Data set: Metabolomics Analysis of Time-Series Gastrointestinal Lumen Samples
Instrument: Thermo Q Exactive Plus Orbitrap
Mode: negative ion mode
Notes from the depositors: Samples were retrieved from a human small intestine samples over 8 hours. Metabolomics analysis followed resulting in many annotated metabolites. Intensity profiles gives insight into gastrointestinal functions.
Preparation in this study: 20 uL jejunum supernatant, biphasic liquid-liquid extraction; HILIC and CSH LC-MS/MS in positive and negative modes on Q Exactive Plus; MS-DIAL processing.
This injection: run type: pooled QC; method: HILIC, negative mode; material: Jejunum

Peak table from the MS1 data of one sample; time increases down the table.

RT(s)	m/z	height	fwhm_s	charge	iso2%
50	90.008	5.1e5	2	1	-
50	94.923	3.0e5	5	-	-
50	116.024	2.3e5	3	1	-
50	84.007	2.3e5	2	1	-
51	101.932	1.7e5	2	-	-
51	87.002	3.2e5	1	-	-
52	100.944	4.8e5	2	-	-
52	489.276	5.5e5	2	1	6
52	89.023	2.9e5	7	1	-
53	132.019	1.1e5	2	-	-
53	94.923	2.8e5	7	-	-
53	297.006	2.5e5	2	1	5
53	203.000	2.9e5	2	1	4
53	208.975	1.2e5	2	-	-
54	230.996	1.5e5	1	1	-
54	271.027	1.2e5	2	1	13
54	301.997	2.9e5	2	1	-
55	301.001	3.1e5	2	1	7
55	94.003	4.6e5	2	1	-
55	429.084	1.0e5	2	1	-
55	231.032	1.0e5	2	-	-
56	65.013	2.7e5	6	-	-
56	98.954	2.6e5	1	-	-
56	84.007	2.2e5	6	1	-
56	455.064	1.0e5	2	1	-
56	339.016	3.4e5	2	1	4
56	218.995	2.3e5	2	1	-
57	217.016	3.1e5	2	1	7
57	89.023	2.8e5	10	-	-
57	84.007	1.8e5	12	1	-
57	297.006	1.6e5	2	-	-
57	132.866	4.1e5	5	-	-
57	215.000	2.0e5	2	1	3
57	230.012	4.4e5	2	1	-
57	423.001	2.7e5	2	1	-
58	93.008	3.8e5	2	-	-
58	206.995	1.6e5	2	-	-
58	275.022	1.6e5	2	1	-
58	437.053	1.4e5	2	1	-
58	307.027	5.0e5	2	1	-
58	261.006	2.1e5	3	1	6
59	246.990	5.4e5	3	1	6
59	297.042	3.5e5	2	1	-
59	215.996	1.3e5	2	-	-
59	306.990	1.1e5	2	-	-
59	315.017	6.2e5	2	1	4
59	421.058	2.0e5	2	1	-
59	218.011	1.1e5	2	-	-
60	566.880	3.6e5	3	1	97
60	285.006	2.9e5	3	1	-
60	109.028	2.7e5	3	-	-
60	570.874	1.9e5	2	-	-
60	309.042	1.8e5	3	1	-
60	558.848	1.7e5	3	-	-
60	564.883	1.7e5	3	-	-
60	556.851	1.5e5	3	1	-
60	522.871	1.0e5	2	-	-
60	228.980	1.0e5	3	-	-
60	560.845	1.0e5	3	-	-
60	520.874	9.9e4	2	-	-
60	318.903	6.5e5	3	1	49
60	216.980	5.7e5	4	1	-
60	316.906	5.5e5	3	-	-
60	144.922	4.9e5	5	-	-
60	65.013	4.1e5	5	-	-
60	472.880	4.1e5	3	1	-
60	426.875	3.9e5	3	-	-
60	257.011	3.2e5	3	1	-
60	478.871	2.8e5	3	-	-
60	432.866	2.4e5	3	-	-
60	163.024	2.2e5	2	-	-
60	280.930	1.1e5	2	-	-
60	80.973	1.1e5	3	-	-
60	473.281	1.1e5	2	-	-
61	464.848	6.2e5	3	1	100
61	194.959	5.2e5	2	-	-
61	468.842	3.4e5	3	-	-
61	462.852	3.1e5	3	1	-
61	101.932	2.5e5	17	1	-
61	134.893	1.7e5	10	-	-
61	350.069	1.4e5	2	-	-
61	470.839	1.0e5	3	-	-
61	357.027	1.0e5	4	-	-
61	491.867	1.0e5	3	-	-
61	102.955	8.8e4	6	-	-
61	493.864	8.7e4	3	-	-
61	191.000	4.3e5	2	-	-
61	206.995	3.1e5	2	-	-
61	104.024	2.0e5	2	-	-
61	301.037	1.0e5	3	-	-
61	233.011	9.1e4	5	-	-
62	116.024	2.3e5	5	-	-
62	289.001	2.3e5	2	1	21
62	151.038	1.8e5	3	-	-
62	130.039	1.6e5	2	-	-
62	65.997	1.4e5	2	-	-
62	91.028	4.6e5	2	-	-
62	244.975	3.9e5	2	-	-
62	298.985	3.3e5	2	1	-
62	107.023	1.7e5	2	-	-
63	230.012	6.2e5	2	1	-
63	112.984	5.5e5	5	-	-
63	242.175	4.3e5	2	1	-
63	240.980	3.4e5	2	-	-
63	218.995	3.0e5	3	1	-
63	340.084	2.5e5	2	1	-
63	303.017	1.5e5	3	-	-
63	239.128	1.4e5	2	-	-
63	96.958	1.4e5	6	-	-
63	351.016	1.3e5	4	1	-
63	299.022	1.3e5	4	-	-
63	239.058	1.3e5	2	-	-
63	191.033	1.2e5	2	-	-
63	164.045	1.2e5	2	-	-
63	138.986	1.1e5	3	-	-
63	583.254	4.8e5	3	1	-
63	116.927	4.6e5	16	-	-
63	295.027	4.3e5	2	1	-
63	421.225	3.7e5	2	1	-
63	201.021	3.5e5	2	-	-
63	269.011	2.1e5	3	1	-
63	301.216	2.1e5	2	1	-
63	281.247	1.8e5	2	1	-
63	165.018	1.8e5	4	1	-
63	355.157	1.6e5	2	1	-
63	279.232	1.5e5	2	1	-
63	121.039	1.4e5	2	-	-
63	324.217	1.0e5	2	-	-
63	98.937	9.3e4	11	-	-
63	585.270	8.8e4	2	1	-
64	215.000	4.8e5	3	1	-
64	377.068	4.1e5	2	1	-
64	391.261	3.2e5	2	1	37
64	356.116	2.9e5	2	1	-
64	325.037	1.8e5	2	1	-
64	457.043	1.7e5	2	1	-
64	212.001	1.4e5	2	-	-
64	255.232	1.0e5	2	-	-
64	339.198	1.0e5	3	-	-
64	329.032	1.0e5	2	-	-
64	241.016	9.9e4	3	-	-
64	167.835	4.6e5	46	-	-
64	291.017	2.5e5	2	-	-
64	321.209	2.3e5	2	1	-
64	226.017	1.3e5	2	-	-
64	254.996	1.2e5	3	-	-
65	295.226	2.6e5	2	1	-
65	224.970	2.4e5	2	-	-
65	277.001	1.2e5	2	-	-
65	255.821	8.4e4	5	-	-
65	229.016	6.7e5	2	1	-
65	307.194	2.5e5	3	1	-
65	206.995	2.0e5	2	-	-
65	243.032	1.6e5	2	-	-
65	351.220	1.3e5	2	-	-
65	263.022	1.3e5	2	-	-
66	401.089	2.0e5	3	1	-
66	135.969	1.3e5	2	-	-
66	228.980	1.3e5	2	-	-
66	337.204	1.9e5	2	-	-
66	423.074	1.7e5	2	1	-
66	93.033	9.0e4	2	-	-
66	309.206	8.6e4	3	-	-
66	195.809	8.5e4	4	-	-
67	144.922	4.8e5	7	-	-
67	148.075	3.7e5	2	1	-
67	65.013	2.2e5	2	-	-
67	258.991	2.2e5	2	-	-
67	201.065	1.8e5	2	1	-
67	215.996	1.7e5	3	-	-
67	211.096	1.4e5	2	-	-
67	349.095	1.2e5	2	1	34
67	289.038	1.0e5	3	-	-
67	279.162	5.1e5	2	1	-
67	89.023	2.7e5	3	-	-
67	365.089	2.7e5	2	1	38
67	269.011	1.5e5	3	1	-
67	92.926	1.4e5	4	-	-
67	242.012	1.4e5	2	-	-
67	369.027	1.3e5	2	1	-
67	323.188	9.4e4	1	-	-
67	94.923	9.3e4	4	-	-
67	153.018	6.7e5	2	1	-
67	109.039	2.0e5	3	-	-
67	297.242	1.2e5	2	1	-
67	197.806	9.9e4	5	-	-
67	222.936	6.2e5	2	-	-
67	309.173	3.8e5	2	-	-
67	68.013	3.7e5	2	-	-
68	138.018	3.6e5	2	1	-
68	289.001	2.2e5	3	1	-
68	122.034	9.6e4	1	-	-
68	95.023	1.1e5	4	-	-
69	287.835	5.5e5	2	-	-
69	240.980	4.9e5	3	1	4
69	158.899	3.5e5	2	-	-
69	229.860	2.0e5	2	-	-
69	367.011	1.7e5	2	-	-
69	155.905	1.6e5	2	-	-
69	244.908	1.3e5	2	-	-
69	106.039	1.3e5	3	-	-
69	200.880	1.2e5	2	-	-
69	289.831	1.1e5	2	-	-
69	381.230	1.1e5	2	-	-
69	201.875	8.8e4	2	-	-
69	138.939	4.7e5	2	-	-
69	144.044	2.0e5	2	-	-
70	465.302	5.3e5	2	1	-
70	261.006	3.2e5	2	1	-
70	92.024	1.4e5	4	-	-
70	242.996	1.3e5	2	-	-
70	111.007	2.3e5	1	-	-
70	246.007	1.3e5	2	-	-
70	331.048	1.1e5	2	-	-
70	271.929	9.0e4	1	-	-
71	155.872	3.1e5	3	-	-
71	311.221	2.9e5	3	1	-
71	134.893	1.8e5	5	-	-
71	353.199	1.8e5	2	1	-
71	287.022	1.7e5	2	1	-
71	157.870	1.6e5	3	-	-
71	404.919	1.5e5	1	-	-
71	171.101	1.1e5	3	-	-
71	168.040	1.1e5	2	-	-
71	96.958	8.9e4	2	-	-
71	121.911	8.7e4	2	-	-
71	203.996	5.5e5	2	-	-
71	293.175	4.8e5	2	1	-
71	277.001	4.6e5	2	1	-
71	132.866	2.4e5	1	-	-
71	233.011	2.1e5	2	-	-
71	248.923	1.4e5	2	-	-
71	79.956	8.5e4	2	-	-
71	203.000	5.1e5	2	1	-
72	112.984	4.4e5	4	-	-
72	373.022	3.2e5	3	1	-
72	339.016	3.1e5	2	-	-
72	135.043	2.7e5	1	1	-
72	202.016	1.0e5	2	-	-
72	197.806	1.0e5	8	-	-
72	338.069	9.8e4	2	-	-
72	153.867	9.5e4	8	-	-
72	273.006	8.6e4	2	-	-
72	364.996	4.6e5	2	1	-
72	211.096	3.5e5	2	1	-
72	325.037	2.1e5	3	1	-
72	107.023	1.7e5	2	-	-
72	245.011	1.4e5	3	-	-
72	275.022	1.3e5	3	-	-
73	112.984	3.9e5	2	-	-
73	213.014	2.0e5	2	1	-
73	113.023	1.5e5	4	-	-
73	270.170	1.4e5	2	-	-
73	127.013	1.2e5	2	-	-
73	242.175	9.2e4	4	1	-
73	375.240	2.0e5	2	1	31
73	397.224	1.1e5	2	-	-
74	277.070	2.2e5	2	1	-
74	84.007	2.0e5	4	-	-
74	92.926	1.6e5	3	-	-
74	313.237	1.2e5	3	1	-
74	167.033	9.9e4	3	-	-
74	222.990	5.7e5	2	1	-
74	285.043	4.2e5	2	-	-
74	267.159	1.3e5	2	1	-
74	315.135	1.1e5	2	-	-
74	357.027	9.4e4	2	-	-
74	274.986	9.0e4	2	-	-
75	204.980	3.9e5	2	-	-
75	367.011	2.1e5	3	1	-
75	353.032	1.5e5	3	1	-
75	242.996	1.2e5	2	-	-
75	196.024	9.0e4	2	-	-
75	242.012	4.4e5	2	-	-
75	185.044	3.0e5	2	-	-
75	140.984	9.5e4	13	-	-
76	285.006	3.9e5	3	1	4
76	171.101	1.8e5	3	1	-
76	221.081	1.7e5	2	-	-
76	94.923	1.1e5	7	-	-
76	313.001	1.1e5	3	1	-
76	355.048	1.0e5	3	-	-
76	176.985	8.9e4	2	-	-
76	193.049	4.8e5	3	1	-
76	261.006	3.9e5	3	1	10
76	84.007	2.2e5	2	-	-
76	366.100	1.7e5	3	1	-
76	303.017	9.3e4	3	-	-
76	99.043	2.3e5	3	1	-
76	403.105	1.8e5	2	1	-
76	371.242	1.4e5	2	1	-
76	286.986	1.2e5	2	-	-
77	329.032	1.6e5	3	1	-
77	262.986	1.3e5	2	-	-
77	100.989	1.2e5	2	-	-
77	169.832	3.9e5	7	-	-
77	132.866	3.6e5	3	-	-
77	167.835	3.2e5	7	-	-
77	116.927	3.1e5	9	-	-
77	134.863	2.6e5	8	-	-
77	171.830	1.9e5	7	-	-
77	299.022	1.6e5	3	1	-
77	258.007	1.4e5	2	-	-
77	495.095	1.3e5	2	1	-
77	185.080	1.3e5	2	-	-
77	160.934	1.2e5	8	-	-
77	274.986	1.1e5	2	-	-
77	136.861	1.1e5	8	-	-
77	116.919	1.0e5	10	-	-
77	235.995	1.0e5	2	-	-
77	173.007	1.0e5	2	-	-
77	117.017	8.9e4	2	-	-
77	355.011	1.9e5	2	1	-
77	187.132	1.3e5	2	-	-
77	218.995	1.3e5	2	-	-
77	273.006	1.3e5	3	1	-
77	141.054	1.0e5	4	-	-
77	235.060	8.8e4	3	-	-
78	380.991	5.2e5	2	1	3
78	129.054	9.8e4	3	-	-
78	304.996	1.3e5	2	-	-
78	89.023	2.5e5	1	-	-
78	437.089	1.0e5	2	1	-
79	343.211	1.7e5	2	-	-
79	116.024	1.4e5	64	-	-
79	173.117	1.0e5	2	-	-
80	337.738	4.8e5	2	-	-
80	438.647	3.3e5	2	-	-
80	385.131	2.6e5	2	1	-
80	436.647	2.5e5	2	-	-
80	313.837	2.3e5	3	-	-
80	238.931	1.9e5	3	-	-
80	227.829	1.7e5	2	-	-
80	253.808	1.7e5	2	-	-
80	285.858	1.4e5	2	-	-
80	85.003	1.3e5	53	-	-
80	440.643	1.3e5	2	-	-
80	471.616	1.1e5	2	-	-
80	224.834	8.9e4	2	-	-
80	194.891	8.8e4	2	-	-
80	275.022	3.4e5	2	-	-
80	65.013	2.9e5	15	-	-
80	399.146	1.9e5	2	1	-
80	443.642	1.4e5	3	-	-
80	425.053	9.9e4	3	-	-
80	344.712	9.5e4	2	-	-
80	590.026	4.6e5	2	1	-
80	270.206	4.4e5	2	-	-
80	588.002	3.1e5	2	-	-
80	243.159	2.1e5	2	-	-
80	94.028	2.1e5	2	-	-
80	245.803	1.5e5	3	-	-
80	297.006	1.0e5	2	-	-
81	224.802	4.5e5	2	-	-
81	226.800	2.9e5	3	-	-
81	103.758	2.4e5	2	-	-
81	209.044	2.4e5	5	1	-
81	170.974	1.9e5	2	-	-
81	224.037	1.6e5	2	-	-
81	335.075	1.5e5	2	-	-
81	103.760	1.1e5	2	-	-
81	204.980	5.0e5	2	-	-
81	89.023	2.5e5	5	-	-
81	185.080	2.1e5	3	-	-
81	274.038	1.8e5	2	-	-
81	235.060	9.0e4	10	-	-
82	315.180	3.5e5	2	1	-
82	159.101	2.7e5	2	-	-
82	199.060	1.0e5	5	-	-
82	115.013	9.1e4	2	-	-
82	81.295	8.6e4	4	-	-
82	307.157	3.0e5	2	1	-
82	206.995	2.9e5	2	-	-
82	367.011	2.1e5	2	-	-
82	256.191	1.7e5	2	-	-
82	299.918	1.7e5	2	-	-
82	331.048	1.7e5	2	-	-
82	171.065	1.6e5	3	-	-
82	183.011	9.3e4	5	-	-
83	132.866	4.5e5	2	-	-
83	229.143	1.7e5	2	-	-
83	225.012	1.4e5	2	-	-
83	233.044	1.2e5	2	-	-
83	349.091	1.1e5	2	-	-
83	154.024	1.1e5	2	-	-
83	77.791	1.1e5	3	-	-
83	172.990	9.9e4	2	-	-
83	136.890	9.4e4	8	-	-
83	129.000	8.9e4	2	-	-
83	134.893	3.0e5	10	-	-
83	61.987	2.9e5	2	-	-
83	221.044	2.9e5	2	1	-
83	303.017	1.7e5	2	-	-
83	283.109	1.4e5	2	-	-
83	181.013	1.2e5	4	-	-
83	284.222	9.0e4	2	-	-
84	127.038	6.4e5	3	1	-
84	212.001	6.0e5	2	1	-
84	417.084	5.0e5	2	1	-
84	273.043	4.1e5	2	-	-
